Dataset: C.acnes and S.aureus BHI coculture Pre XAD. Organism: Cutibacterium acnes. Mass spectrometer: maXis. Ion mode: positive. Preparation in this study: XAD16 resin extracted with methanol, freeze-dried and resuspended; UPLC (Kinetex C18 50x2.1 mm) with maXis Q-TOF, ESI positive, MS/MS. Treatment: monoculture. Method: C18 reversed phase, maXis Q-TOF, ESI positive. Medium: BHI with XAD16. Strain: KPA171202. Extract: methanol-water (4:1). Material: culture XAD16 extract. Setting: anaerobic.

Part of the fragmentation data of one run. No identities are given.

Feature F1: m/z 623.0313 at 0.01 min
540.0064; 100%,
623.0327; 96%,
477.9898; 41%,
558.0176; 34%,
475.9936; 22%,
393.9701; 21%,
455.9865; 20%,
415.9721; 14%,
413.9769; 13%,
331.9535; 13%,
541.0092; 12%,
351.9601; 9%,
457.9828; 7%,
289.9436; 6%,
478.9882; 5%,
269.9375; 5%,
353.9553; 5%,
287.9478; 4%,
329.9577; 4%,
395.9660; 4%,
559.0193; 4%,
290.9285; 4%,
333.9508; 4%,
291.9398; 4%

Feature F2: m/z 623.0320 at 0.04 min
623.0325; 100%,
540.0062; 96%,
477.9888; 37%,
558.0167; 34%,
475.9944; 22%,
393.9697; 20%,
455.9868; 19%,
413.9781; 14%,
415.9727; 13%,
541.0087; 12%,
331.9541; 10%,
351.9598; 8%,
457.9823; 7%,
289.9435; 6%,
353.9546; 5%,
269.9366; 4%,
559.0201; 4%,
478.9865; 4%,
290.9262; 4%,
291.9382; 4%,
373.9634; 4%,
395.9666; 4%

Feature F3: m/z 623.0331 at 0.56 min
623.0315; 100%,
540.0059; 94%,
477.9892; 39%,
558.0162; 33%,
393.9710; 23%,
475.9934; 20%,
455.9885; 20%,
415.9722; 13%,
413.9780; 13%,
331.9537; 12%,
541.0091; 11%,
351.9607; 8%,
289.9424; 6%,
353.9539; 6%,
457.9798; 5%,
478.9893; 5%,
287.9485; 4%,
395.9670; 4%,
291.9385; 4%,
269.9389; 4%

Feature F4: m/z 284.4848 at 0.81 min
110.0719; 100%,
211.1184; 95%,
156.0773; 83%,
235.1189; 64%,
228.1445; 41%,
207.1230; 24%,
253.1286; 21%,
166.0611; 15%,
169.0990; 12%,
217.1097; 11%,
185.1035; 11%,
212.1208; 11%,
111.0743; 10%,
236.1240; 9%,
112.0869; 9%,
186.1229; 9%,
249.1456; 8%,
129.1033; 8%,
152.0729; 7%,
162.1012; 7%,
231.1260; 7%,
229.1458; 6%,
194.0895; 5%,
191.1292; 5%,
266.1649; 5%,
232.1194; 5%,
157.0809; 4%,
189.1098; 4%,
167.0925; 3%,
153.0722; 3%,
124.0880; 3%,
168.1112; 3%,
185.1374; 3%,
114.0536; 3%,
190.1011; 3%,
212.1491; 2%

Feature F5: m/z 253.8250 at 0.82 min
110.0717; 100%,
156.0767; 41%,
231.1250; 39%,
249.1339; 17%,
235.1220; 14%,
129.1031; 13%,
183.1491; 11%,
176.1181; 11%,
234.1353; 9%,
221.1414; 8%,
249.0986; 8%,
111.0732; 6%,
232.1318; 5%,
166.0580; 5%,
217.1096; 4%,
238.1650; 3%,
232.1068; 3%,
250.1352; 3%,
236.1214; 3%,
221.1044; 3%,
157.0815; 3%,
112.0867; 3%,
175.1205; 3%,
147.0760; 3%,
204.1120; 3%,
130.1055; 3%,
188.1247; 3%,
185.1058; 3%,
184.1559; 3%,
239.1140; 3%,
162.0998; 2%,
178.1327; 2%,
130.0514; 2%,
122.0723; 2%,
116.0755; 2%,
195.0893; 2%

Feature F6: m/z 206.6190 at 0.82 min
110.0716; 100%,
156.0776; 16%,
176.1188; 13%,
175.1190; 11%,
130.0486; 10%,
111.0748; 7%,
116.0742; 6%,
108.0578; 5%,
165.0796; 5%,
166.0581; 5%,
112.0879; 4%,
139.0938; 4%,
129.1039; 4%,
162.1018; 4%,
130.1015; 4%,
148.1168; 4%,
183.1487; 4%,
158.0915; 4%,
111.0921; 4%,
147.0774; 4%,
95.0585; 3%,
130.0912; 3%,
120.0808; 3%,
131.0520; 3%,
174.1038; 3%,
188.1143; 3%,
106.0499; 3%,
204.1388; 3%,
163.1064; 3%,
185.0270; 3%,
175.0997; 3%,
190.0931; 3%,
102.0548; 3%,
178.0584; 3%,
123.0881; 3%,
113.0831; 2%

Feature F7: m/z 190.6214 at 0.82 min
110.0714; 100%,
105.9639; 29%,
156.0773; 21%,
95.0620; 11%,
107.9597; 10%,
167.9649; 8%,
176.1202; 8%,
111.0735; 7%,
130.0850; 7%,
169.9604; 4%,
116.0731; 4%,
172.1068; 4%,
167.0819; 4%,
158.0831; 4%,
157.0744; 3%,
135.0909; 3%,
105.0451; 3%,
129.1019; 3%,
184.9511; 3%,
138.0607; 3%,
152.0823; 3%,
106.9705; 3%,
178.0653; 3%,
109.0663; 2%,
117.0768; 2%,
188.1211; 2%,
151.1276; 2%,
130.0132; 2%,
112.0735; 2%,
128.0719; 2%,
104.0685; 2%,
175.1198; 2%,
188.0761; 2%,
169.0375; 2%

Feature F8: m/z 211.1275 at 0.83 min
110.0715; 100%,
156.0766; 35%,
111.0751; 5%,
207.1253; 4%,
183.1496; 4%,
162.1037; 3%,
129.1021; 3%,
95.0605; 3%,
157.0790; 3%

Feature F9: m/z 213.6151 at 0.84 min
110.0715; 100%,
156.0757; 30%,
111.0745; 13%,
207.1237; 11%,
162.1029; 10%,
211.1176; 9%,
157.0799; 7%,
169.0974; 5%,
112.0861; 4%,
95.0615; 4%,
122.0722; 3%,
129.1014; 3%,
185.1021; 3%,
152.0711; 3%,
166.0626; 3%,
190.0983; 3%,
175.1164; 3%,
125.0679; 2%,
195.0888; 2%,
167.0943; 2%

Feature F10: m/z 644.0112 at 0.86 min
191.0760; 100%,
644.0127; 41%,
226.9506; 20%,
177.0606; 20%,
219.0834; 18%,
200.0400; 13%,
327.0456; 12%,
427.1507; 7%,
347.1412; 7%,
345.1479; 7%,
413.1365; 6%,
359.1623; 6%,
319.1316; 6%,
313.0408; 6%,
287.0647; 4%,
271.0761; 4%,
362.9222; 4%,
178.0624; 4%,
220.0789; 4%,
192.0797; 4%,
257.0674; 3%,
158.9653; 3%,
253.1322; 3%,
421.1024; 3%,
441.2131; 3%,
510.1571; 3%,
404.1757; 3%,
626.3151; 3%,
372.0952; 3%,
415.1085; 3%,
399.1244; 3%,
207.0510; 3%,
307.0431; 3%,
245.0472; 3%,
546.2847; 3%,
248.0984; 3%

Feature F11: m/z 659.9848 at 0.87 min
191.0762; 100%,
226.9509; 44%,
219.0810; 28%,
327.0528; 22%,
177.0603; 20%,
158.9632; 16%,
200.0385; 14%,
207.0494; 11%,
192.0774; 10%,
359.1569; 7%,
242.9250; 6%,
259.0681; 6%,
362.9281; 6%,
413.1314; 6%,
313.0450; 6%,
345.1483; 6%,
328.0571; 5%,
387.1671; 5%,
355.0583; 5%,
321.0284; 4%,
347.1429; 4%,
455.1521; 4%,
430.9157; 4%,
427.1428; 3%,
227.9533; 3%,
193.0811; 3%,
294.9313; 3%,
376.1695; 3%,
463.0178; 3%,
389.0132; 3%,
201.0473; 3%,
368.1252; 3%,
449.1061; 3%,
316.0811; 3%,
527.2310; 2%,
612.2139; 2%

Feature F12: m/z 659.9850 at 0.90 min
226.9513; 100%,
191.0762; 85%,
219.0827; 66%,
242.9247; 24%,
158.9625; 23%,
200.0417; 22%,
327.0539; 20%,
362.9286; 15%,
294.9423; 13%,
177.0639; 11%,
430.9112; 10%,
207.0513; 8%,
259.0647; 8%,
235.0542; 7%,
355.0679; 7%,
387.1703; 7%,
319.1324; 6%,
174.9360; 6%,
347.1214; 5%,
498.9094; 5%,
356.0553; 5%,
193.0328; 5%,
290.1443; 5%,
343.0316; 5%,
220.0847; 4%,
427.1591; 4%,
217.0171; 4%,
208.0555; 4%,
428.1575; 4%,
574.0535; 4%,
373.1558; 4%,
442.2080; 4%,
192.0847; 4%,
397.9861; 4%,
413.1292; 4%,
463.0266; 4%

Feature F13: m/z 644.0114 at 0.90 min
226.9496; 100%,
191.0763; 42%,
219.0824; 35%,
644.0053; 32%,
158.9642; 31%,
242.9235; 29%,
362.9221; 24%,
177.0613; 14%,
200.0396; 11%,
313.0334; 9%,
373.1490; 9%,
244.9222; 9%,
174.9402; 8%,
235.0541; 8%,
294.9390; 6%,
430.9111; 6%,
327.0522; 6%,
259.0620; 5%,
478.1245; 5%,
216.0090; 4%,
413.1409; 4%,
207.0548; 4%,
106.9500; 4%,
235.1275; 4%,
192.0838; 4%,
546.2866; 3%,
301.0497; 3%,
287.0718; 3%,
415.1757; 3%,
495.1707; 3%,
368.1228; 3%,
317.1865; 3%,
347.1449; 3%,
355.0508; 3%,
345.1530; 3%,
510.1984; 3%

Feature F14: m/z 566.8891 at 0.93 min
226.9523; 100%,
158.9613; 50%,
219.0821; 28%,
191.0776; 17%,
365.1018; 15%,
430.1942; 14%,
363.1584; 11%,
357.0681; 7%,
305.0756; 7%,
192.0758; 6%,
200.0390; 6%,
564.2664; 6%,
565.2637; 6%,
347.1661; 6%,
373.1591; 6%,
413.1482; 5%,
227.9534; 5%,
276.0943; 5%,
287.0758; 5%,
335.0848; 5%,
357.1377; 5%,
135.0027; 5%,
159.9655; 5%,
201.0425; 5%,
302.1192; 5%,
427.1393; 5%,
404.1927; 4%,
210.0259; 4%,
433.2106; 4%,
265.1252; 4%,
231.0322; 4%,
301.1300; 4%,
310.0757; 4%,
129.1009; 4%,
501.2249; 4%,
177.0186; 4%

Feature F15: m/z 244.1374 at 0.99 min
225.1233; 100%,
141.0663; 82%,
226.1276; 35%,
170.0676; 31%,
185.0919; 21%,
197.1298; 12%,
139.0861; 11%,
167.0810; 10%,
242.1480; 10%,
130.0483; 9%,
142.0692; 9%,
129.1017; 8%,
110.0731; 8%,
155.0808; 8%,
112.0512; 7%,
209.0912; 7%,
169.0600; 7%,
147.0784; 5%,
112.0872; 5%,
171.0703; 4%,
179.1160; 4%,
197.0960; 4%,
198.1327; 4%,
98.0590; 3%,
180.1152; 3%,
114.0545; 3%,
128.0693; 3%,
227.1291; 3%,
115.0863; 3%,
136.0426; 2%,
244.1366; 2%,
134.0976; 2%,
152.0836; 2%,
113.0354; 2%,
151.1231; 2%,
154.0728; 2%

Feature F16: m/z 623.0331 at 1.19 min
623.0316; 100%,
540.0056; 100%,
477.9909; 38%,
558.0171; 32%,
475.9945; 22%,
393.9706; 20%,
455.9877; 17%,
413.9783; 15%,
415.9720; 15%,
541.0080; 12%,
331.9543; 12%,
351.9585; 8%,
289.9424; 6%,
457.9845; 6%,
373.9622; 5%,
478.9831; 4%,
291.9388; 4%,
287.9486; 4%,
353.9563; 4%,
333.9488; 4%,
352.9450; 4%

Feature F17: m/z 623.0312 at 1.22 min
623.0320; 100%,
540.0063; 95%,
558.0157; 34%,
477.9902; 32%,
393.9702; 20%,
475.9933; 20%,
455.9879; 19%,
413.9759; 15%,
415.9724; 14%,
541.0084; 12%,
331.9545; 10%,
351.9611; 8%,
289.9444; 6%,
457.9824; 5%,
353.9556; 4%,
373.9633; 4%,
291.9403; 4%,
395.9662; 4%,
478.9886; 4%,
290.9271; 4%

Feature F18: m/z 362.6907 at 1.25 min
166.0596; 100%,
249.0955; 93%,
110.0703; 91%,
127.0868; 90%,
251.1504; 82%,
171.0746; 69%,
244.1317; 67%,
197.0923; 60%,
129.1027; 58%,
159.0770; 57%,
143.0808; 56%,
175.1165; 53%,
214.1288; 53%,
136.0750; 52%,
235.1209; 47%,
173.1306; 46%,
223.1518; 42%,
155.0826; 41%,
312.1680; 40%,
156.0743; 40%,
234.1233; 38%,
221.1014; 38%,
214.0535; 38%,
201.1215; 37%,
130.0489; 37%,
172.0778; 36%,
169.0997; 35%,
187.1375; 34%,
230.1442; 34%,
215.1095; 34%,
329.1923; 34%,
183.1115; 33%,
187.0720; 33%,
199.1060; 33%,
102.0552; 33%,
147.0770; 32%

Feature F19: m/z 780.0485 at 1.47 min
159.0275; 100%,
160.0316; 20%,
622.0382; 11%,
644.0082; 6%,
152.0688; 5%,
203.0533; 5%,
507.1082; 5%,
332.0107; 5%

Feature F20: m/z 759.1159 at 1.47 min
622.0306; 100%,
121.0652; 33%,
623.0350; 15%,
138.0908; 10%,
540.0112; 7%,
136.0626; 6%,
140.0728; 5%,
416.9831; 4%,
204.0595; 4%,
140.0335; 4%,
644.0107; 4%,
671.9536; 3%,
352.1983; 3%,
225.9815; 3%,
226.0422; 3%,
123.0715; 3%,
583.0780; 3%,
235.0673; 3%

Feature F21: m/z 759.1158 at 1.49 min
622.0267; 100%,
121.0647; 25%,
623.0329; 16%,
138.0909; 6%,
122.0693; 4%,
540.0163; 4%,
557.9921; 3%,
644.0015; 3%,
420.9976; 3%,
477.9901; 3%,
136.0593; 3%,
192.0172; 2%,
540.9973; 2%,
420.1808; 2%,
103.0518; 2%,
634.7357; 2%,
534.9190; 2%,
475.9886; 2%,
324.8677; 2%

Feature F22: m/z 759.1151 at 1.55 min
622.0296; 100%,
121.0650; 29%,
623.0334; 12%,
138.0903; 6%,
624.0308; 5%,
540.0021; 3%,
122.0684; 2%

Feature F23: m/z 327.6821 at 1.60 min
110.0715; 100%,
227.1136; 75%,
209.1028; 17%,
129.1024; 14%,
156.0755; 11%,
228.1165; 11%,
111.0750; 9%,
136.0755; 8%,
298.1414; 8%,
240.1358; 7%,
251.1513; 7%,
181.1059; 6%,
187.0700; 6%,
166.0599; 5%,
214.1241; 5%,
175.1184; 5%,
213.1214; 5%,
308.1712; 5%,
187.1079; 5%,
234.1204; 4%,
241.1176; 4%,
155.0756; 4%,
282.1469; 4%,
186.1252; 4%,
112.0834; 3%,
272.1570; 3%,
197.1039; 3%,
294.1538; 3%,
115.0869; 3%,
300.1508; 3%,
171.0741; 3%,
127.0868; 3%,
290.1633; 3%,
237.0964; 3%,
299.1454; 3%,
169.0596; 3%

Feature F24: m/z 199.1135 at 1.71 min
110.0717; 100%,
166.0622; 11%,
178.1327; 9%,
197.1281; 8%,
153.9569; 8%,
181.1105; 8%,
146.9623; 8%,
175.1172; 7%,
120.0836; 7%,
111.0748; 6%,
156.0760; 6%,
190.1325; 5%,
138.0640; 4%,
169.1358; 4%,
127.0830; 3%,
141.1361; 3%,
185.0920; 3%,
136.0833; 3%,
182.1061; 3%,
197.0932; 3%,
130.0927; 3%,
144.1228; 3%,
152.1062; 2%,
117.9331; 2%,
179.0660; 2%,
104.0586; 2%,
113.9655; 2%

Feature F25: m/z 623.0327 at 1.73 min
623.0319; 100%,
540.0054; 99%,
477.9890; 44%,
558.0159; 34%,
393.9714; 21%,
475.9927; 20%,
455.9868; 19%,
415.9720; 15%,
413.9750; 14%,
331.9539; 13%,
541.0074; 11%,
351.9584; 8%,
457.9835; 7%,
289.9438; 6%,
353.9543; 5%,
395.9657; 5%,
333.9524; 4%,
559.0195; 4%,
478.9879; 4%,
287.9471; 4%,
290.9287; 4%,
291.9375; 4%

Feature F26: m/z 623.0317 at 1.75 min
540.0057; 100%,
623.0316; 96%,
477.9883; 44%,
558.0157; 35%,
393.9698; 24%,
475.9940; 23%,
455.9879; 21%,
413.9754; 16%,
415.9702; 14%,
331.9523; 11%,
541.0092; 11%,
351.9583; 9%,
289.9433; 8%,
457.9806; 6%,
559.0198; 5%,
329.9575; 5%,
353.9550; 5%,
287.9481; 5%,
478.9870; 5%,
395.9669; 4%,
290.9277; 4%,
291.9390; 4%,
269.9364; 4%,
333.9518; 4%,
311.9463; 4%

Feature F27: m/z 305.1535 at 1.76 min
227.1135; 100%,
244.1398; 74%,
136.0757; 22%,
209.1023; 16%,
228.1169; 12%,
185.0925; 12%,
203.1016; 11%,
245.1428; 9%,
201.1231; 6%,
155.1174; 5%,
202.1218; 5%,
110.0717; 5%,
184.1065; 5%,
275.1540; 4%,
138.0670; 3%,
226.1244; 3%,
115.0867; 3%,
137.0797; 3%,
129.1017; 2%,
166.0612; 2%,
127.0866; 2%,
246.1413; 2%,
104.0505; 2%,
119.0484; 2%,
186.0969; 2%,
157.1070; 2%,
120.0788; 2%,
159.0800; 2%,
207.0817; 2%,
292.1749; 2%

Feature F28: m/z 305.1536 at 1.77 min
227.1134; 100%,
244.1401; 71%,
136.0757; 24%,
228.1154; 12%,
185.0939; 11%,
245.1429; 10%,
203.1039; 9%,
209.1028; 8%,
202.1187; 6%,
155.1189; 6%,
201.1257; 4%,
115.0866; 4%,
214.1289; 4%,
173.1284; 4%,
112.0853; 4%,
275.1519; 3%,
195.1147; 3%,
138.0644; 3%,
197.1024; 3%,
155.0819; 2%,
137.0805; 2%,
175.1181; 2%,
119.0495; 2%,
157.0992; 2%

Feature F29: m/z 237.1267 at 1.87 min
146.0594; 100%,
136.0755; 13%,
147.0631; 11%,
165.0530; 8%,
110.0715; 7%,
128.0496; 6%,
182.0816; 4%,
235.1177; 3%,
175.1159; 3%,
127.0834; 3%,
147.0415; 3%,
120.0839; 3%,
129.0989; 3%,
181.0924; 2%,
173.1309; 2%,
119.0505; 2%,
166.0585; 2%

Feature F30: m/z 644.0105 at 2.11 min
644.0096; 100%,
486.2164; 14%,
487.2177; 13%,
226.1543; 12%,
457.2059; 11%,
155.0813; 9%,
244.1627; 8%,
373.1670; 8%,
175.1196; 8%,
203.1079; 8%,
254.1476; 7%,
331.1190; 7%,
268.1323; 7%,
330.1160; 6%,
484.2288; 6%,
580.3022; 6%,
488.1992; 6%,
520.7787; 5%,
171.0747; 5%,
129.1035; 5%,
581.3074; 5%,
344.1532; 5%,
287.0337; 4%,
400.2082; 4%,
474.7274; 4%,
143.0672; 4%,
435.9416; 4%,
143.0862; 4%,
247.0667; 4%,
217.0031; 4%,
218.1209; 4%,
415.2330; 4%,
393.9919; 4%,
544.3957; 4%,
135.0529; 4%,
198.0828; 4%

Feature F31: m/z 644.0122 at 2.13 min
644.0106; 100%,
330.1095; 29%,
580.3091; 28%,
457.2062; 14%,
486.2164; 12%,
244.1673; 10%,
373.1733; 10%,
175.1191; 9%,
244.1282; 8%,
309.1515; 8%,
301.1520; 8%,
344.1530; 8%,
267.1098; 8%,
487.2148; 7%,
117.0692; 7%,
203.0950; 7%,
129.1001; 7%,
209.0886; 7%,
474.2368; 7%,
228.1099; 7%,
341.1833; 7%,
285.1278; 6%,
581.3135; 6%,
171.0772; 6%,
227.1086; 6%,
173.0881; 6%,
315.2014; 6%,
510.1787; 5%,
554.2873; 5%,
339.1625; 5%,
414.2692; 5%,
398.2416; 5%,
488.2154; 5%,
171.1194; 5%,
582.3021; 5%,
158.0885; 5%

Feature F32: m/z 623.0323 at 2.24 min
623.0314; 100%,
540.0053; 98%,
477.9886; 36%,
558.0162; 32%,
475.9924; 24%,
393.9692; 20%,
455.9866; 18%,
415.9718; 15%,
413.9761; 13%,
331.9524; 11%,
541.0078; 10%,
351.9597; 9%,
457.9854; 7%,
289.9433; 6%,
559.0180; 4%,
352.9429; 4%,
353.9557; 4%,
125.9918; 4%,
287.9463; 4%,
373.9627; 4%,
391.9733; 4%,
329.9560; 4%,
478.9856; 3%,
291.9390; 3%,
395.9647; 3%,
274.9339; 3%

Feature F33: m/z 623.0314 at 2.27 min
540.0059; 100%,
623.0315; 98%,
477.9898; 39%,
558.0165; 30%,
475.9932; 22%,
393.9696; 21%,
455.9868; 19%,
413.9770; 16%,
415.9722; 14%,
331.9544; 13%,
541.0082; 13%,
351.9602; 8%,
457.9832; 7%,
289.9444; 7%,
353.9571; 6%,
395.9663; 5%,
478.9906; 5%,
559.0224; 4%,
329.9597; 4%,
373.9658; 4%,
287.9479; 4%,
291.9391; 4%,
391.9772; 4%,
371.9702; 3%

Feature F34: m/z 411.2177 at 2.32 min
187.1076; 100%,
155.0816; 27%,
188.1118; 19%,
311.1816; 19%,
368.2082; 17%,
244.1320; 17%,
228.1358; 13%,
143.0837; 11%,
171.0747; 10%,
139.0880; 10%,
237.1325; 9%,
323.1901; 8%,
369.2164; 8%,
411.2214; 8%,
357.1828; 8%,
129.1018; 8%,
143.1172; 7%,
127.0864; 7%,
147.1148; 7%,
157.1367; 7%,
225.1408; 7%,
344.1666; 7%,
310.1811; 6%,
351.1777; 6%,
195.0757; 6%,
285.1557; 6%,
263.1410; 6%,
173.0934; 6%,
249.1275; 6%,
116.0721; 5%,
363.1786; 5%,
409.2018; 5%,
247.1525; 5%,
254.1629; 5%,
340.2198; 5%,
266.1207; 5%

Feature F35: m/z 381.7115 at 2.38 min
136.0760; 100%,
215.1401; 30%,
129.1017; 26%,
240.1355; 22%,
239.1501; 19%,
181.0972; 17%,
379.2085; 11%,
147.0412; 10%,
137.0780; 10%,
239.1128; 9%,
367.2071; 9%,
119.0501; 8%,
343.2395; 6%,
380.2097; 6%,
232.1400; 6%,
257.1251; 5%,
127.0868; 5%,
258.0785; 5%,
211.1202; 5%,
202.0857; 5%,
240.0986; 5%,
169.1343; 5%,
216.1429; 4%,
129.0646; 4%,
351.1684; 4%,
292.1349; 4%,
363.1921; 4%,
313.2036; 4%,
362.1845; 3%,
350.1737; 3%,
128.0813; 3%,
101.0744; 3%,
180.0995; 3%,
181.0588; 3%,
140.0806; 3%,
195.0724; 3%

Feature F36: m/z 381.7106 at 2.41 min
136.0754; 100%,
215.1386; 42%,
129.1020; 29%,
239.1492; 25%,
240.1352; 19%,
181.0977; 18%,
119.0495; 10%,
147.0431; 8%,
146.0919; 7%,
239.1142; 7%,
343.2283; 6%,
216.1429; 5%,
202.0891; 5%,
367.2064; 5%,
137.0806; 5%,
351.1691; 5%,
232.1401; 5%,
258.0762; 5%,
292.1270; 4%,
241.1347; 4%,
379.2083; 4%,
257.1220; 4%,
211.1168; 3%,
380.2067; 3%,
222.1254; 3%,
182.1027; 3%,
195.0771; 3%,
128.0818; 3%,
148.0464; 3%,
226.1532; 3%,
368.1883; 3%,
337.1920; 2%,
130.0639; 2%,
164.0726; 2%,
229.1254; 2%,
101.0723; 2%

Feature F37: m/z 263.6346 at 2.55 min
110.0716; 100%,
227.1147; 71%,
209.1030; 23%,
244.1664; 10%,
143.1189; 10%,
228.1157; 10%,
156.0757; 8%,
223.1559; 8%,
115.0884; 7%,
166.0623; 7%,
111.0728; 7%,
147.1095; 6%,
157.1350; 6%,
181.1093; 5%,
251.1510; 5%,
245.1404; 5%,
141.0703; 4%,
252.1529; 4%,
237.0957; 4%,
159.0778; 4%,
169.0649; 3%,
210.1043; 3%,
234.1230; 3%,
138.0653; 3%,
134.0730; 3%,
229.1137; 3%,
120.0833; 3%,
176.0123; 3%,
246.1454; 3%,
158.0926; 2%,
235.1546; 2%,
129.1041; 2%,
148.0466; 2%,
164.0861; 2%,
99.0657; 2%,
226.1602; 2%

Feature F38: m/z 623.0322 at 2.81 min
540.0066; 100%,
623.0320; 85%,
477.9888; 41%,
558.0165; 33%,
393.9710; 22%,
455.9874; 22%,
475.9920; 22%,
415.9722; 14%,
413.9767; 14%,
331.9527; 12%,
541.0087; 12%,
351.9597; 9%,
289.9427; 7%,
457.9839; 6%,
353.9549; 5%,
291.9388; 5%,
269.9366; 5%,
559.0198; 5%,
333.9498; 5%,
290.9259; 4%,
287.9470; 4%,
373.9640; 4%,
478.9897; 4%,
329.9579; 4%,
395.9666; 4%,
391.9728; 4%,
311.9466; 4%,
349.9640; 3%

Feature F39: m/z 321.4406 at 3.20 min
231.1223; 100%,
110.0724; 96%,
155.0954; 26%,
232.1255; 26%,
244.1607; 26%,
266.1232; 23%,
249.1306; 23%,
183.1530; 20%,
111.0712; 19%,
129.1041; 15%,
211.1424; 14%,
171.0766; 14%,
120.0836; 13%,
221.1368; 12%,
235.1242; 12%,
166.0633; 11%,
185.1032; 11%,
277.1432; 10%,
123.0932; 10%,
181.1335; 10%,
238.1624; 10%,
157.1101; 10%,
176.1105; 10%,
130.0486; 10%,
102.0568; 9%,
156.0779; 9%,
288.1196; 9%,
260.1066; 9%,
155.0366; 8%,
269.1572; 8%,
147.1137; 8%,
305.1637; 8%,
186.0898; 8%,
222.1404; 8%,
213.1205; 8%,
147.0727; 7%

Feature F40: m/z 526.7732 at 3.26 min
203.1024; 100%,
110.0712; 43%,
270.1926; 26%,
341.2193; 25%,
223.1562; 25%,
251.1570; 16%,
317.1414; 16%,
244.1308; 15%,
342.2229; 13%,
204.1040; 12%,
155.0804; 11%,
230.1147; 9%,
198.1221; 9%,
454.2310; 8%,
244.1633; 8%,
211.1422; 8%,
178.1376; 7%,
226.0825; 7%,
240.1348; 7%,
242.1471; 7%,
396.1823; 7%,
171.0750; 6%,
187.1139; 6%,
337.1581; 6%,
361.1870; 6%,
282.1453; 6%,
212.1009; 6%,
301.1567; 6%,
227.1459; 6%,
227.1129; 6%,
185.1053; 6%,
130.0486; 6%,
365.1769; 6%,
501.2283; 6%,
283.1075; 5%,
136.0715; 5%
